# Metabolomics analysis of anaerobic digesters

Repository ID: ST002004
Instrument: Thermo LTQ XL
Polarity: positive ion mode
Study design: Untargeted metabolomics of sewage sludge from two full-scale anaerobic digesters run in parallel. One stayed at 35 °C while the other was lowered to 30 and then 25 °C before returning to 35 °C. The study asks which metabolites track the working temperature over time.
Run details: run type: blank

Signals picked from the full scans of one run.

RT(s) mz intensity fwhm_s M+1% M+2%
1049 158.985 1.8e4 11 - -
1049 278.955 8.9e3 29 - -
1049 139.989 7.9e3 30 - -
1049 153.089 7.8e3 4 - -
1049 415.324 6.8e3 7 - -
1049 391.224 6.7e3 4 - -
1050 114.091 2.0e4 33 - -
1050 164.079 1.3e4 20 - -
1050 164.140 1.2e4 18 - -
1050 222.004 1.1e4 47 - -
1050 358.367 1.0e4 19 - -
1050 302.305 9.3e3 24 - -
1051 165.109 2.3e5 15 - -
1051 64.015 1.8e5 56 - -
1051 286.118 2.5e4 12 - -
1051 384.081 2.0e4 52 - -
1051 146.093 1.6e4 12 - -
1051 149.117 1.1e4 18 - -
1051 256.951 1.0e4 7 - -
1051 109.076 8.9e3 59 - -
1052 81.987 4.3e4 37 - -
1052 120.966 1.9e4 13 - -
1052 138.938 1.6e4 19 - -
1053 326.067 1.3e4 31 - -
1053 298.994 1.3e4 12 - -
1053 164.121 1.1e4 11 - -
1054 325.072 1.7e4 17 - -
1054 199.180 9.0e3 7 - -
1055 200.019 2.7e4 13 - -
1055 241.528 1.5e4 69 - -
1055 155.154 1.1e4 108 - -
1055 256.946 1.0e4 11 - -
1055 567.328 9.3e3 35 - -
1055 157.997 8.3e3 9 - -
1055 100.112 6.2e3 5 - -
1056 164.113 4.4e4 8 - -
1056 124.095 1.6e4 6 - -
1056 306.264 1.0e4 46 - -
1056 323.954 8.2e3 15 - -
1056 372.347 7.1e3 12 - -
1056 436.253 5.9e3 9 - -
1057 124.086 1.7e4 29 - -
1057 184.045 1.6e4 10 - -
1057 256.951 1.1e4 4 - -
1058 74.096 1.6e5 146 - -
1058 98.975 1.9e4 13 - -
1058 218.974 6.4e3 15 - -
1058 200.026 2.4e4 10 - -
1058 326.066 1.3e4 23 - -
1058 165.115 1.0e4 21 - -
1058 114.091 9.9e3 10 - -
1058 185.974 7.7e3 24 - -
1059 287.116 9.0e4 52 12 -
1059 480.279 1.4e4 42 - -
1059 240.999 1.1e4 14 - -
1059 81.044 7.7e3 16 - -
1059 207.993 6.8e3 21 - -
1059 130.058 5.4e3 11 - -
1061 151.096 1.2e4 13 - -
1061 166.966 7.2e3 12 - -
1063 267.171 1.1e4 11 - -
1064 185.021 8.2e3 11 - -
1064 193.142 6.5e3 21 - -
1064 100.112 6.4e3 9 - -
1065 164.106 6.3e4 12 - -
1065 325.072 1.8e4 11 - -
1065 268.102 1.3e4 59 - -
1066 255.989 1.3e4 23 - -
1066 256.948 1.1e4 13 - -
1066 83.060 9.4e3 45 - -
1066 165.109 2.1e5 13 - -
1066 146.980 2.3e4 153 - -
1066 146.093 1.7e4 20 - -
1066 60.045 1.4e4 10 - -
1066 183.975 1.1e4 13 - -
1067 144.981 5.0e4 197 - -
1067 164.115 3.0e4 10 - -
1067 164.119 1.1e4 18 - -
1067 82.970 1.1e4 111 - -
1067 139.992 6.7e3 10 - -
1068 326.068 1.6e4 23 - -
1068 164.125 8.7e3 7 - -
1069 414.952 2.0e4 10 - -
1069 168.122 1.1e4 24 - -
1069 191.022 9.2e3 13 - -
1069 298.994 9.1e3 9 - -
1069 114.892 8.3e3 13 - -
1070 163.968 8.8e4 46 - -
1070 372.347 9.4e3 17 - -
1070 411.321 9.0e3 7 - -
1070 507.328 5.6e3 5 - -
1071 165.109 2.2e5 8 - -
1071 287.116 9.6e4 57 - -
1071 286.118 2.4e4 15 - -
1071 120.966 1.9e4 27 - -
1071 302.305 1.2e4 27 - -
1072 164.106 5.6e4 14 - -
1072 268.103 1.5e4 7 - -
1072 358.012 7.0e3 6 - -
1073 164.103 2.1e4 10 - -
1073 286.107 1.3e4 26 - -
1073 286.105 9.6e3 17 - -
1074 277.104 1.1e4 14 - -
1074 120.966 1.1e4 7 - -
1075 158.984 1.5e4 8 - -
1075 198.950 1.1e4 29 - -
1075 218.974 6.4e3 13 - -
1075 223.989 8.7e3 8 - -
1076 240.999 9.5e3 39 - -
1078 164.113 5.2e4 4 - -
1078 118.086 2.3e4 13 - -
1078 114.091 2.1e4 17 - -
1078 200.019 1.8e4 13 - -
1078 325.072 1.4e4 14 - -
1078 200.041 8.6e3 19 - -
1078 157.997 7.0e3 11 - -
1078 98.965 5.0e3 7 - -
1079 321.957 1.4e4 39 - -
1079 98.975 1.4e4 14 - -
1079 200.028 1.3e4 12 - -
1079 82.970 9.9e3 11 - -
1079 81.520 9.1e3 12 - -
1079 307.488 7.7e3 11 - -
1080 167.110 9.9e3 43 - -
1080 546.398 8.5e3 16 - -
1080 69.044 6.9e3 10 - -
1081 60.045 1.3e4 5 - -
1081 158.985 1.2e4 31 - -
1081 199.180 1.1e4 32 - -
1081 195.122 7.9e3 8 - -
1081 378.320 5.7e3 5 - -
1082 118.086 2.7e4 42 - -
1082 199.941 7.8e3 6 - -
1083 171.149 6.5e4 149 - -
1083 104.107 1.7e4 13 - -
1083 219.036 1.2e4 17 - -
1083 164.100 1.6e4 10 - -
1083 146.094 1.2e4 29 - -
1083 117.113 1.1e4 44 - -
1084 419.276 1.5e4 19 - -
1084 166.966 7.0e3 24 - -
1084 306.263 6.4e3 4 - -
1085 456.351 7.1e3 7 - -
1086 182.991 1.1e4 13 - -
1086 59.047 9.1e3 128 - -
1086 278.955 7.5e3 21 - -
1087 60.057 1.0e4 46 - -
1087 82.970 1.0e4 10 - -
1087 411.321 9.7e3 8 - -
1088 81.987 3.6e4 18 - -
1088 98.975 1.5e4 18 - -
1088 185.974 7.3e3 9 - -
1089 325.072 1.5e4 18 - -
1089 223.989 6.4e3 9 - -
1090 218.996 2.5e4 10 - -
1090 286.120 2.3e4 40 - -
1090 268.097 1.9e4 21 - -
1092 288.118 1.3e4 7 - -
1092 377.006 1.0e4 12 - -
1092 391.224 1.0e4 14 - -
1092 164.094 7.8e3 8 - -
1092 212.086 7.1e3 31 - -
1093 77.071 2.1e4 7 - -
1093 286.106 1.4e4 5 - -
1093 507.327 6.8e3 11 - -
1094 120.966 1.7e4 31 - -
1094 195.122 8.6e3 4 - -
1094 274.274 8.3e3 5 - -
1095 326.067 1.4e4 7 - -
1095 306.263 7.8e3 20 - -
1095 164.091 5.9e3 11 - -
1095 141.113 4.9e3 6 - -
1096 158.996 1.5e5 30 6 -
1096 277.104 9.4e3 11 - -
1097 163.132 6.3e3 4 - -
1098 151.096 1.5e4 19 - -
1098 199.180 1.1e4 14 - -
1098 321.130 9.8e3 22 - -
1098 289.113 8.7e3 22 - -
1098 411.322 8.5e3 7 - -
1098 237.944 7.0e3 7 - -
1098 153.089 6.4e3 6 - -
1099 118.086 2.1e4 7 - -
1099 326.067 1.6e4 23 - -
1099 243.287 1.2e4 39 - -
1100 64.015 1.3e5 9 - -
1100 164.107 8.8e4 13 - -
1100 286.106 1.9e4 13 - -
1100 200.027 1.9e4 13 - -
1100 164.079 1.7e4 37 - -
1100 286.122 1.5e4 13 - -
1100 183.975 1.0e4 27 - -
1100 83.060 9.7e3 32 - -
1100 139.991 9.1e3 22 - -
1100 168.122 7.7e3 13 - -
1100 182.947 7.0e3 9 - -
1100 256.950 6.9e3 25 - -
1100 567.328 8.7e3 15 - -
1101 146.095 1.0e4 4 - -
1101 398.002 8.3e3 13 - -
